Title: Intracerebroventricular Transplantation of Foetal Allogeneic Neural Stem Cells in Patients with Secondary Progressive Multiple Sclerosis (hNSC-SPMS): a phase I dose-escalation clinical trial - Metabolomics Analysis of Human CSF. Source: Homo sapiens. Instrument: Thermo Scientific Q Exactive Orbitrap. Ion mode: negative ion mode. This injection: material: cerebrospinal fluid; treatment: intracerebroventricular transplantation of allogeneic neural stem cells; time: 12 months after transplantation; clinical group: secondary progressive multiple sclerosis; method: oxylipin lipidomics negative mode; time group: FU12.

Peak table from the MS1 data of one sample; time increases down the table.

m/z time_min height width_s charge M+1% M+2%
100.932 0.75 8.3e4 3 - - -
754.436 0.75 7.7e4 3 - - -
793.463 0.75 7.5e4 2 - - -
131.081 0.75 6.5e4 4 - - -
267.073 0.75 6.0e4 4 - - -
201.034 0.75 1.7e5 4 - - -
134.882 0.75 1.2e5 3 - - -
166.834 0.75 1.2e5 3 - - -
652.521 0.75 7.5e4 2 - - -
341.895 0.76 3.4e5 2 - - -
339.898 0.76 3.2e5 2 - - -
170.832 0.76 2.6e5 3 - - -
241.012 0.76 1.6e5 7 - - -
168.835 0.76 1.5e5 3 - - -
267.944 0.76 1.1e5 3 - - -
343.892 0.76 9.9e4 3 - - -
468.691 0.76 6.6e4 5 - - -
174.828 0.76 5.8e4 2 - - -
243.009 0.76 4.3e4 2 - - -
255.822 0.77 2.7e5 2 - - -
257.819 0.77 2.6e5 6 - - -
255.840 0.77 2.5e5 2 - - -
253.843 0.77 2.5e5 2 - - -
196.842 0.77 1.6e5 5 - - -
219.845 0.77 1.3e5 7 - - -
217.865 0.77 1.1e5 1 - - -
566.779 0.77 9.4e4 3 - - -
564.781 0.77 8.9e4 3 - - -
355.892 0.77 8.4e4 5 - - -
183.015 0.77 8.0e4 4 - - -
159.844 0.77 7.0e4 4 - - -
178.858 0.77 5.8e4 4 - - -
250.947 0.77 5.7e4 3 - - -
176.027 0.77 4.9e4 2 - - -
198.839 0.78 9.4e4 5 - - -
243.931 0.78 9.1e4 3 - - -
760.606 0.78 6.2e4 2 - - -
163.024 0.78 5.9e4 4 - - -
302.768 0.78 5.1e4 4 - - -
412.729 0.78 4.5e4 3 - - -
